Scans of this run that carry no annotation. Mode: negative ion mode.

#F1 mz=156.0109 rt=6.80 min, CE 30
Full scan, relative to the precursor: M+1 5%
156.011  999
92.049  486
79.979  18

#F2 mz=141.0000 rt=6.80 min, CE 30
128.825  999
90.922  910
130.117  894
73.059  891
82.042  882
97.132  879
82.094  867
139.163  865
105.023  857
92.029  845
106.871  838
74.898  837
74.919  779
97.949  768
109.852  765

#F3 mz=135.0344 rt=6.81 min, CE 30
126.487  999
112.151  935
130.644  871

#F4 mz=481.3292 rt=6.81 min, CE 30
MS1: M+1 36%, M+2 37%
201.670  999
230.169  654
86.609  620

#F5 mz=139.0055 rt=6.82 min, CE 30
96.959  999
139.005  258
89.006  34
136.778  33
96.525  32

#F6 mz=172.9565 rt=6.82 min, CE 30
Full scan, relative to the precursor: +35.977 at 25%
154.946  999
172.956  187

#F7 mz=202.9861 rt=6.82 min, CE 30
174.991  999
160.976  360
202.987  320
80.048  65

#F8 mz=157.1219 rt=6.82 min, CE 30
157.122  999
113.925  719
98.938  196
93.052  57
75.007  43
114.933  27

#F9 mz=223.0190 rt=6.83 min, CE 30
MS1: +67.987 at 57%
141.015  999
203.092  49
116.971  43
105.129  37

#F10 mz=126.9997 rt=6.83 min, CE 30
118.979  999
79.885  933
122.047  908
75.082  904
117.042  896
87.993  839
113.051  824
80.955  819
92.944  813
80.024  803
92.989  774

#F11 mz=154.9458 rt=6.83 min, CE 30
154.946  999
72.991  53
81.051  15

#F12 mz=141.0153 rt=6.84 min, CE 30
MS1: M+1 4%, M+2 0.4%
76.935  999
120.842  954
105.023  949
96.117  876
122.940  875
96.907  872
115.852  866
91.097  862
89.966  861
103.100  847
136.113  837
70.087  819
138.029  814
90.097  806
118.962  796
86.872  788
114.943  756
79.920  745

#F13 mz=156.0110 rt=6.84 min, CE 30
156.011  999
92.049  475
78.972  19
79.980  17

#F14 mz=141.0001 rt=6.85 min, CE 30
119.121  999
102.584  942
79.002  933

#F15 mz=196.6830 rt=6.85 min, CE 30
176.928  999
108.530  678
113.792  639
154.946  612
97.661  596

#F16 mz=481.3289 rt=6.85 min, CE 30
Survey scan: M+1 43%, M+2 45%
201.259  999
391.235  816
173.908  749
380.887  711
137.907  688
208.103  644
257.298  644
300.238  561

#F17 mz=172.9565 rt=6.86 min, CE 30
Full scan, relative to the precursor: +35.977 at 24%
154.946  999
172.956  209

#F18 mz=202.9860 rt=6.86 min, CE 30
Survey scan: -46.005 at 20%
174.991  999
160.975  457
202.986  414
132.981  81
193.242  73

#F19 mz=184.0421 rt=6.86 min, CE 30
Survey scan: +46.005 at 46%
184.042  999
166.032  92
182.027  26
76.968  23
94.979  20
158.932  17

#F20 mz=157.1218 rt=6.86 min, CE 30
157.122  999
113.925  688
98.937  161
75.007  104
93.052  54
113.096  37
89.023  31

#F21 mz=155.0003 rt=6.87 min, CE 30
72.991  999
132.587  261
98.242  234
110.769  228
84.118  227
77.739  212
129.487  202

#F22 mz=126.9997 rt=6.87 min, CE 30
84.306  999

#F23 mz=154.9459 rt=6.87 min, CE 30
154.946  999
72.992  31
83.553  16
74.299  15

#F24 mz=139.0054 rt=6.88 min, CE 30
96.958  999
139.006  290
107.411  53
79.102  47

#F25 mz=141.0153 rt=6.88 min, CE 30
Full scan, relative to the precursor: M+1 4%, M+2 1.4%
126.746  999
121.268  970

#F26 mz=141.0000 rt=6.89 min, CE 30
119.082  999

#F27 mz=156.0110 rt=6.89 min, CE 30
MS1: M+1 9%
156.011  999
92.049  417
79.980  30

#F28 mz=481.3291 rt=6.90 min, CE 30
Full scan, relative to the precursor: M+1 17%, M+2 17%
444.650  999
157.281  887

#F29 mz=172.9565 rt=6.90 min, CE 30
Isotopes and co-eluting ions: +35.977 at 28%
154.946  999
172.956  197

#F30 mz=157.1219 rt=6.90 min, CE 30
157.122  999
113.925  666
98.938  135
93.052  54
75.007  49
96.975  35
89.023  26

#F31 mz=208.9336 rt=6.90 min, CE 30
127.000  999
172.956  199
203.092  160
76.969  122
166.960  121

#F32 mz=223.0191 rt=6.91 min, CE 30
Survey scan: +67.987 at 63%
141.015  999
84.990  34

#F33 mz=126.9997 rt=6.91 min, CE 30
78.373  999
117.008  824

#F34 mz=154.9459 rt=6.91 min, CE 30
154.946  999
72.991  47
82.635  13
107.512  13

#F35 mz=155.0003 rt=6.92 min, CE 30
72.991  999
139.907  503

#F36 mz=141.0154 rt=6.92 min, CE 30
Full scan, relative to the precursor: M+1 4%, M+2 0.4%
111.017  999
104.905  960
86.963  932
109.062  924
108.108  885
132.969  835
70.076  832
76.062  819
79.113  802
72.097  742
79.941  723
99.985  723
135.830  684
91.019  600

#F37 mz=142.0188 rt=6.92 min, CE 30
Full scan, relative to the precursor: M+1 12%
74.921  999
108.948  911

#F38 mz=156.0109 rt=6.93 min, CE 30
156.011  999
92.049  484
79.980  20
78.972  19

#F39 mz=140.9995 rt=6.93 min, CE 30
91.939  999
83.363  816

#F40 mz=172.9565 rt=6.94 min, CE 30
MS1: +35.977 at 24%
154.946  999
172.956  195

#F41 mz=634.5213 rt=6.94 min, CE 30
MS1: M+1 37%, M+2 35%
203.082  999
143.577  902
440.291  810

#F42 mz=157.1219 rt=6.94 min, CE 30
157.122  999
113.925  654
98.937  186
75.007  108
93.053  94
113.095  26
89.023  25

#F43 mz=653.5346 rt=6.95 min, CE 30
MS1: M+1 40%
304.229  999
181.820  780
425.186  752
596.475  743
123.006  605

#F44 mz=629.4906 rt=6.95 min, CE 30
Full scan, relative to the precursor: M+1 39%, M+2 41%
203.091  999
401.822  658
75.554  567
149.035  554

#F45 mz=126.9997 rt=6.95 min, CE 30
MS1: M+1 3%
122.084  999

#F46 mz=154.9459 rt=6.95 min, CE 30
154.946  999
72.991  64
144.855  14
144.134  14

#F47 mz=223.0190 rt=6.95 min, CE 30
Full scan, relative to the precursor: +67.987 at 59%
141.015  999
99.006  50
141.051  43
203.099  42
97.118  39

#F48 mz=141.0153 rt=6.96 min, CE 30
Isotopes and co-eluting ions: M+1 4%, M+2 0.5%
124.091  999
90.525  960
136.566  944
92.045  893
115.428  825

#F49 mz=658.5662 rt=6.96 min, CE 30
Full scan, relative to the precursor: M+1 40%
201.251  999
132.829  585
164.075  552
218.825  548
105.943  509
358.111  499

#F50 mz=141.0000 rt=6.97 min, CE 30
138.005  999
74.868  949
126.127  890
88.504  872

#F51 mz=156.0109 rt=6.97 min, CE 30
156.011  999
92.049  424
78.972  40
79.980  31

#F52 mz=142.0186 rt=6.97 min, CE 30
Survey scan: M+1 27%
142.039  999

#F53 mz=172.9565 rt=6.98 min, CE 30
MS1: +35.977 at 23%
154.946  999
172.956  185

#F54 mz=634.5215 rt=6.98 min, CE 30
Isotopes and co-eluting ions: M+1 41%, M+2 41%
304.218  999
71.325  534
565.751  518
222.315  497
167.443  451
226.703  436
96.705  435
88.800  430
71.820  412
94.485  409

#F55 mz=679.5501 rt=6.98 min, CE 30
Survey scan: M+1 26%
200.606  999
87.464  395
202.345  340
563.854  330
510.621  320
501.618  309
94.250  301
108.073  299
113.268  293

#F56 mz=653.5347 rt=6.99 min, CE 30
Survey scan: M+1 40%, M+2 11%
264.926  999
403.738  931
203.718  861
111.027  680
108.390  620

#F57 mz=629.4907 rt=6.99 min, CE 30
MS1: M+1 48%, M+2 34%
304.217  999
82.772  406
519.908  351
96.275  342
73.279  318

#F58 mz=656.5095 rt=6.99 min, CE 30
77.061  999
203.082  983
102.858  960
343.107  942
469.100  873

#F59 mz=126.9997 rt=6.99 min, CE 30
86.054  999

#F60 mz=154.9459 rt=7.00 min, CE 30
154.946  999
72.991  74
79.689  15
114.258  12
86.581  11

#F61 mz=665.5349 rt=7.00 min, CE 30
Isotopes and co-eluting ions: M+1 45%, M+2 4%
201.669  999
445.403  773
98.731  670
92.905  644
89.292  621
82.718  619

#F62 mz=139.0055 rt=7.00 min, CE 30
96.959  999
139.006  287

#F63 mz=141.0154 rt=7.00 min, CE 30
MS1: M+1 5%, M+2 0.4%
78.291  999

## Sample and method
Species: Homo sapiens
Mass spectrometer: Thermo Q Exactive Plus Orbitrap
Sample: material: jejunum lumen supernatant; method: CSH, negative mode; time: time point 9; factor: Time point 9
Dataset: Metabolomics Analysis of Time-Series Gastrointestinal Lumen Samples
